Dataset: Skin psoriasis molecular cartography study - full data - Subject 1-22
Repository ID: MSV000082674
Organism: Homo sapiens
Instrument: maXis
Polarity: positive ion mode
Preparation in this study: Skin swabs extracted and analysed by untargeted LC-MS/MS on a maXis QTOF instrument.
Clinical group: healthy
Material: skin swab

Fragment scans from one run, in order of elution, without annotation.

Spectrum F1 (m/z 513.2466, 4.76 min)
133.0848 = 17, 145.0456 = 7, 177.1126 = 12, 181.0627 = 6, 204.8956 = 9, 277.0780 = 6, 279.9433 = 7, 305.1473 = 3, 372.1818 = 7, 373.2430 = 9, 434.9907 = 5, 441.2517 = 3, 511.2733 = 11, 513.2441 = 100

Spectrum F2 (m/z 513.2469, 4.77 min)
104.1045 = 7, 110.0654 = 7, 133.0855 = 32, 177.1100 = 10, 196.1771 = 7, 198.1233 = 6, 221.1341 = 7, 254.1386 = 8, 263.1627 = 9, 284.1910 = 6, 385.1979 = 7, 470.1317 = 8, 493.1596 = 9, 513.2459 = 100

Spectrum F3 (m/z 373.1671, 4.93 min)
98.9715 = 7, 137.0602 = 100, 138.0629 = 7, 163.0732 = 13, 177.0898 = 44, 178.0939 = 10, 178.1131 = 7, 179.0724 = 51, 180.0698 = 7, 227.9935 = 6, 285.1100 = 10, 286.9630 = 6, 355.1467 = 27, 356.1625 = 13

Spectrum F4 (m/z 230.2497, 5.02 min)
114.0547 = 3, 195.1363 = 3, 206.9680 = 2, 228.2640 = 3, 230.2492 = 100

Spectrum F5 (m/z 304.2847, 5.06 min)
97.0994 = 9, 213.0853 = 9, 218.1237 = 10, 234.1099 = 6, 245.1496 = 10, 250.2538 = 9, 268.2582 = 8, 269.2639 = 7, 279.0892 = 6, 302.3011 = 9, 304.2811 = 100

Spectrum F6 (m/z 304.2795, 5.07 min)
113.0599 = 40, 143.1093 = 29, 145.1018 = 26, 213.0959 = 27, 233.2251 = 17, 237.1869 = 41, 241.2347 = 37, 256.2678 = 82, 261.0464 = 38, 268.2710 = 100, 269.2664 = 29, 278.9592 = 47, 281.9947 = 26, 286.2779 = 93

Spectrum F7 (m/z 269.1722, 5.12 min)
119.0538 = 12, 155.1037 = 9, 269.1722 = 100

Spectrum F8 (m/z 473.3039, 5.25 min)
115.0765 = 9, 171.1000 = 8, 177.1087 = 12, 179.1239 = 11, 206.0463 = 42, 248.0246 = 7, 268.2643 = 77, 269.2686 = 18, 281.0484 = 6, 335.1143 = 10, 335.3018 = 19, 351.1682 = 9, 370.2864 = 8, 473.2971 = 100

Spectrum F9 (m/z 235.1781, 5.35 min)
86.0956 = 14, 163.9975 = 2, 178.9689 = 1, 212.9523 = 3, 235.1795 = 100

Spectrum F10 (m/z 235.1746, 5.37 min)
86.0949 = 100, 191.1394 = 27

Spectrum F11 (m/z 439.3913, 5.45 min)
118.0937 = 11, 120.1024 = 10, 177.0276 = 6, 225.1183 = 13, 320.2952 = 100, 320.7323 = 4, 321.2936 = 39, 321.3538 = 10, 322.3026 = 17, 331.3717 = 7, 338.3086 = 16, 393.1954 = 9, 439.3871 = 75

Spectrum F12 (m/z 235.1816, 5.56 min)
86.0956 = 20, 176.9725 = 2, 214.9960 = 2, 235.1781 = 100

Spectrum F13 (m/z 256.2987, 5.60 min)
179.1002 = 1, 256.3000 = 100

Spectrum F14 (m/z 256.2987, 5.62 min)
113.0591 = 1, 256.2993 = 100

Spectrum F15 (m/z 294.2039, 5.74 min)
157.0441 = 10, 205.0438 = 9, 209.1151 = 12, 219.1376 = 10, 255.1393 = 6, 276.1719 = 9, 294.2030 = 100

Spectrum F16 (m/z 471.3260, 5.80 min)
89.0576 = 78, 133.0874 = 84, 136.9196 = 100, 204.1051 = 87, 213.1127 = 54, 221.0942 = 94, 259.1199 = 65, 261.1650 = 59, 297.2118 = 75, 307.9153 = 51, 388.9358 = 54, 399.2745 = 74, 428.1647 = 56, 469.0816 = 59

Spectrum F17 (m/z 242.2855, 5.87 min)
141.0912 = 14, 172.0854 = 14, 184.0685 = 17, 242.2862 = 100

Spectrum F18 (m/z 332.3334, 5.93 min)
91.0556 = 100, 129.1489 = 51, 136.1084 = 28, 202.0120 = 47, 241.2747 = 33, 279.2390 = 12, 297.2340 = 37, 330.1095 = 26

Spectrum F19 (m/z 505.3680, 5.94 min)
185.0037 = 6, 271.1632 = 4, 291.0398 = 6, 317.2247 = 5, 322.3128 = 100, 323.3207 = 35, 355.0549 = 6, 371.1813 = 5, 421.3045 = 4, 469.1747 = 6, 505.3644 = 70

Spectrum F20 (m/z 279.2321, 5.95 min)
95.0872 = 21, 110.1045 = 16, 127.0776 = 20, 133.0976 = 24, 151.1508 = 17, 173.1343 = 20, 194.9943 = 16, 196.1430 = 15, 209.1506 = 15, 220.0006 = 24, 223.0952 = 15, 254.0373 = 16, 261.2279 = 17, 279.2349 = 100

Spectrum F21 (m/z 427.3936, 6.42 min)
324.3301 = 100, 325.3309 = 22, 333.3168 = 5, 427.3927 = 26

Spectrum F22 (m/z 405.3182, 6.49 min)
85.0263 = 75, 86.0292 = 11, 91.0360 = 14, 97.0258 = 60, 104.0442 = 13, 127.0379 = 73, 145.0486 = 100, 163.0552 = 13, 171.0078 = 10, 283.1666 = 15, 283.2539 = 10, 285.2370 = 13, 325.2245 = 10, 361.2001 = 12

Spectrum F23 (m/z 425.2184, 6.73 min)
113.0267 = 7, 189.0531 = 8, 255.1958 = 6, 281.1511 = 14, 285.1837 = 5, 285.2891 = 7, 300.2751 = 8, 322.2755 = 5, 324.3273 = 5, 347.3146 = 28, 365.1982 = 13, 369.1481 = 7, 389.2962 = 4, 425.2149 = 100

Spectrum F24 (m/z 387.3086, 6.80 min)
86.0620 = 5, 89.0609 = 8, 95.0845 = 5, 109.1004 = 10, 113.0534 = 6, 127.1455 = 5, 131.0663 = 16, 221.2281 = 4, 239.2369 = 44, 283.2600 = 4, 344.1950 = 5, 345.2226 = 12, 371.2344 = 4, 387.3138 = 100

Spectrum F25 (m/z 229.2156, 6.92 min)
103.0715 = 10, 113.0987 = 9, 121.1006 = 17, 186.9769 = 6, 229.2184 = 100

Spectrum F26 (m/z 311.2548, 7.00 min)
310.2004 = 3, 311.0555 = 1, 311.1649 = 2, 311.1914 = 2, 311.2571 = 100

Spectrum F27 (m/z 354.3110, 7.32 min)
85.0428 = 13, 99.0620 = 26, 221.1913 = 14, 230.1403 = 17, 231.0863 = 19, 251.1925 = 12, 265.2560 = 16, 285.0057 = 15, 285.2578 = 18, 313.2709 = 18, 314.2976 = 20, 331.3021 = 100, 332.3047 = 27, 336.3280 = 18

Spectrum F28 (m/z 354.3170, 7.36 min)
97.0462 = 11, 99.0579 = 14, 101.0411 = 11, 113.0798 = 16, 127.0909 = 20, 145.1038 = 15, 147.0857 = 12, 203.1780 = 12, 245.2301 = 10, 300.1567 = 11, 319.1948 = 11, 331.3042 = 100, 352.2932 = 17, 354.3168 = 73

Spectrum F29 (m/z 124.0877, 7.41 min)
123.0930 = 11, 124.0422 = 16, 124.0863 = 100

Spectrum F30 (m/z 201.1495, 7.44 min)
200.0923 = 11, 201.1507 = 100, 201.1992 = 4

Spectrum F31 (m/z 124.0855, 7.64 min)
123.0764 = 7, 124.0342 = 10, 124.0499 = 5, 124.0871 = 100

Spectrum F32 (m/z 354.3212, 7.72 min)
97.0421 = 20, 99.0647 = 31, 107.0513 = 22, 117.0709 = 22, 118.0668 = 21, 121.0573 = 19, 165.0936 = 20, 195.1783 = 19, 313.2978 = 44, 314.2947 = 18, 331.3031 = 100, 332.3015 = 78, 333.3252 = 19, 354.3164 = 53

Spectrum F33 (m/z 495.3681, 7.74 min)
125.0990 = 11, 168.0943 = 12, 171.0812 = 5, 224.1381 = 9, 295.1479 = 8, 305.1581 = 11, 306.1222 = 12, 375.1975 = 6, 382.3006 = 7, 435.3608 = 7, 439.3195 = 16, 458.3195 = 8, 477.2894 = 8, 495.3642 = 100

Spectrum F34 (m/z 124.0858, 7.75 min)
123.0927 = 10, 123.4878 = 6, 124.0323 = 10, 124.0867 = 100, 124.2278 = 4

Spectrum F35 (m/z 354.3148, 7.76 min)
77.0047 = 14, 99.0633 = 6, 101.0432 = 8, 117.0724 = 8, 131.0922 = 24, 243.1913 = 5, 245.2274 = 9, 296.2784 = 8, 313.2939 = 30, 331.3021 = 100, 332.3038 = 28, 333.3097 = 5, 349.3126 = 13, 354.3166 = 93

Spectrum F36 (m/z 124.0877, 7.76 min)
123.0861 = 16, 124.0366 = 13, 124.0864 = 100, 124.2181 = 2

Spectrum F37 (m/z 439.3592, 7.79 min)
133.0863 = 37, 137.1335 = 31, 179.1778 = 100, 193.0791 = 30, 203.1750 = 32, 217.1541 = 40, 230.2024 = 28, 233.1894 = 60, 246.1640 = 39, 249.1921 = 24, 289.2160 = 25, 385.2482 = 50, 437.2817 = 33, 439.3608 = 85

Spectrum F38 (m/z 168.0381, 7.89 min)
82.0229 = 18, 110.0081 = 25, 124.0825 = 18, 151.0107 = 84, 151.0802 = 16, 152.0122 = 35, 168.0363 = 100

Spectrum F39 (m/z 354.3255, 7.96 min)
90.0398 = 7, 99.0593 = 6, 111.1127 = 7, 117.0719 = 11, 129.0731 = 11, 147.0785 = 11, 153.1066 = 9, 197.2233 = 6, 239.0879 = 6, 313.2930 = 36, 314.2985 = 14, 331.3043 = 100, 332.3055 = 22, 350.3188 = 8

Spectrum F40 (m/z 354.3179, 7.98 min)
77.0078 = 4, 95.0120 = 6, 275.2303 = 5, 285.2721 = 7, 311.2810 = 6, 313.2925 = 17, 314.2953 = 7, 331.3038 = 100, 332.3041 = 20, 332.3330 = 6, 333.3071 = 5, 349.3157 = 10, 352.2954 = 5, 354.3195 = 98

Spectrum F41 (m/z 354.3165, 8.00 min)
97.0446 = 5, 99.0658 = 5, 117.0749 = 7, 135.0899 = 5, 141.1097 = 5, 181.1892 = 5, 237.1071 = 8, 313.2940 = 13, 314.2933 = 5, 331.3014 = 100, 332.3041 = 22, 333.3070 = 5, 349.3135 = 5, 354.3211 = 94

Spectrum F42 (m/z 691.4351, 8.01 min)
115.0779 = 5, 181.1237 = 5, 209.0743 = 6, 361.2474 = 4, 403.2004 = 5, 436.2443 = 4, 467.2508 = 5, 481.3564 = 6, 505.3529 = 11, 506.3357 = 6, 673.4789 = 5, 689.4429 = 11, 689.4820 = 5, 691.4385 = 100

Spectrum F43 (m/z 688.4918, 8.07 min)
100.1117 = 10, 171.1033 = 25, 189.1103 = 34, 227.1302 = 78, 228.1300 = 11, 239.2360 = 11, 313.2715 = 15, 397.2210 = 89, 398.2251 = 25, 415.2336 = 100, 416.2274 = 12, 483.3666 = 71, 484.3708 = 31, 653.4706 = 78

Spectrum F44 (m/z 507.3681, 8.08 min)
165.0915 = 8, 195.1031 = 10, 227.1186 = 7, 251.1243 = 7, 287.1452 = 7, 319.2264 = 7, 341.3298 = 10, 449.3129 = 6, 474.3673 = 8, 487.3298 = 7, 491.3972 = 5, 505.2329 = 6, 505.3211 = 5, 507.3673 = 100

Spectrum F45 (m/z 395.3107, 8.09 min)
155.0712 = 5, 175.1201 = 3, 226.2108 = 5, 244.2275 = 6, 249.0766 = 5, 272.2576 = 6, 295.1667 = 5, 307.2622 = 13, 309.1340 = 3, 335.1472 = 4, 379.3189 = 4, 393.1841 = 7, 393.2226 = 2, 395.3156 = 100

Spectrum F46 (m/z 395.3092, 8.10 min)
111.0825 = 8, 123.0805 = 10, 123.1199 = 6, 147.0863 = 9, 227.0785 = 6, 241.2009 = 6, 254.2404 = 5, 265.1500 = 5, 272.2588 = 7, 330.2448 = 8, 332.1519 = 6, 333.1699 = 5, 393.1761 = 5, 395.3131 = 100

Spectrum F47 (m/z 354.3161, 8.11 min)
79.0175 = 10, 111.1150 = 7, 129.0797 = 8, 147.0849 = 11, 163.1122 = 8, 241.2221 = 7, 313.2877 = 13, 314.2790 = 8, 331.3029 = 100, 332.3051 = 44, 336.3093 = 9, 349.3183 = 8, 352.2138 = 7, 354.3189 = 100

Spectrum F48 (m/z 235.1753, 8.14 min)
86.0927 = 11, 162.0961 = 4, 175.0858 = 3, 235.1776 = 100

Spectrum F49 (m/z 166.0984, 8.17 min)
124.0873 = 23, 166.0960 = 100

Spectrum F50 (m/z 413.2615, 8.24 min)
109.1029 = 2, 110.1008 = 2, 135.1187 = 4, 151.0766 = 2, 171.1100 = 3, 172.0110 = 2, 185.1283 = 2, 189.0129 = 2, 248.9273 = 2, 261.1906 = 3, 301.1422 = 15, 302.1484 = 4, 319.3162 = 3, 413.2656 = 100

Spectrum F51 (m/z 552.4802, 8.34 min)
128.1492 = 15, 133.0846 = 49, 137.0951 = 16, 163.1184 = 15, 177.1135 = 21, 193.1891 = 16, 239.1238 = 15, 283.1690 = 18, 385.3704 = 17, 535.4503 = 100, 536.4579 = 49, 550.6259 = 18, 550.6608 = 18, 552.4771 = 60

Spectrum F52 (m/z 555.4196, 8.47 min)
85.1003 = 3, 101.0693 = 3, 133.0848 = 6, 173.1404 = 4, 195.1062 = 3, 201.1508 = 3, 246.0898 = 3, 290.2919 = 2, 314.2409 = 4, 314.2662 = 3, 395.3697 = 3, 552.3825 = 3, 553.3746 = 4, 555.4219 = 100

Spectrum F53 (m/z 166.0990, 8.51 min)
124.0893 = 29, 125.0717 = 8, 166.0982 = 100

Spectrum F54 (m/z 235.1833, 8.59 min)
86.0958 = 18, 87.0981 = 1, 173.1206 = 2, 191.1105 = 2, 235.1807 = 100

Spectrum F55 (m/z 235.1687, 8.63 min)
86.0957 = 100, 87.0967 = 19

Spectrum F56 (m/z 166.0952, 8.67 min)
98.0723 = 5, 124.0863 = 21, 125.0697 = 8, 166.0975 = 100

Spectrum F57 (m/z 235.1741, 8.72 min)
86.0957 = 100, 148.0088 = 11

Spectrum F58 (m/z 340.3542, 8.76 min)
85.1002 = 27, 97.0973 = 25, 113.1290 = 18, 141.1612 = 45, 155.1813 = 24, 181.1541 = 28, 211.2410 = 19, 222.1436 = 24, 277.2354 = 18, 340.3523 = 100

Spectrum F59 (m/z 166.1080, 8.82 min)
84.0444 = 30, 121.0480 = 12, 124.0859 = 100, 125.0924 = 32, 150.0641 = 15

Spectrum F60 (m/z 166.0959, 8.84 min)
83.0597 = 5, 124.0871 = 40, 149.0816 = 5, 166.0962 = 100

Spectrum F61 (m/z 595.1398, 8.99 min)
147.0628 = 17, 151.1136 = 16, 167.0557 = 100, 299.0656 = 36, 359.0326 = 49, 360.0344 = 20, 418.9966 = 25, 475.0050 = 84, 476.0012 = 66, 493.0123 = 44, 494.0122 = 23, 563.0881 = 18, 565.0660 = 14, 593.5333 = 15

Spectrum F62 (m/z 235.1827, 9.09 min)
86.0947 = 14, 87.0986 = 1, 151.0871 = 1, 172.1141 = 1, 179.1033 = 1, 189.1355 = 1, 191.0222 = 1, 192.0762 = 1, 219.0725 = 1, 235.1804 = 100

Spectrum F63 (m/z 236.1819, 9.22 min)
86.0959 = 57, 125.0802 = 6, 193.1355 = 5, 236.1826 = 100

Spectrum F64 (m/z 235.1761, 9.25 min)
86.0938 = 16, 87.0883 = 1, 87.9736 = 1, 108.9990 = 1, 152.0703 = 1, 166.1048 = 1, 168.0311 = 1, 200.1562 = 1, 235.1798 = 100

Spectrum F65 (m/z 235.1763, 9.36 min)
86.0951 = 15, 87.1049 = 1, 90.9782 = 1, 166.1030 = 2, 168.0386 = 1, 190.0261 = 1, 235.1803 = 100

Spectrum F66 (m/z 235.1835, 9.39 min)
86.0951 = 25, 87.0982 = 2, 87.9741 = 2, 146.9228 = 2, 191.0115 = 2, 191.0898 = 2, 235.1834 = 100

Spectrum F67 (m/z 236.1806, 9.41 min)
86.0945 = 100, 87.0972 = 31, 168.0353 = 10, 169.0347 = 11, 170.0294 = 19

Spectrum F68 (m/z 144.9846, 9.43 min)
103.9519 = 20, 104.0442 = 18, 117.9723 = 8, 119.9710 = 10, 121.9659 = 100, 123.8558 = 9, 129.0294 = 14

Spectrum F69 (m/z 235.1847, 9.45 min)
86.0958 = 100, 87.0952 = 4, 148.0075 = 6, 175.0751 = 7, 177.1196 = 8, 191.0254 = 7, 192.1242 = 6

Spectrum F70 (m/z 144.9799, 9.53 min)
85.0365 = 9, 102.0688 = 9, 103.9562 = 7, 104.0464 = 12, 121.9644 = 74, 131.9593 = 3, 144.9796 = 100

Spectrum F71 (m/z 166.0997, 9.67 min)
124.0865 = 28, 166.0979 = 100

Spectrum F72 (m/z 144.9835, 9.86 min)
104.0447 = 12, 121.9663 = 100, 122.8853 = 5, 131.9612 = 15, 144.9814 = 90

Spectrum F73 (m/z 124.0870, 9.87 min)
123.0908 = 10, 124.0873 = 100

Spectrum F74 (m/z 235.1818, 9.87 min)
86.0960 = 12, 87.0982 = 4, 147.0114 = 2, 148.0199 = 2, 195.8715 = 2, 206.1345 = 3, 235.1835 = 100

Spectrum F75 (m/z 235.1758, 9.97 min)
86.0971 = 100, 104.0115 = 10, 104.9990 = 7, 106.9479 = 8, 148.0034 = 13, 168.0346 = 17

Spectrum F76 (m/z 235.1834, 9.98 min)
86.0961 = 13, 148.0150 = 1, 168.0376 = 1, 190.0242 = 4, 191.0227 = 1, 194.1270 = 1, 212.9482 = 1, 235.1812 = 100
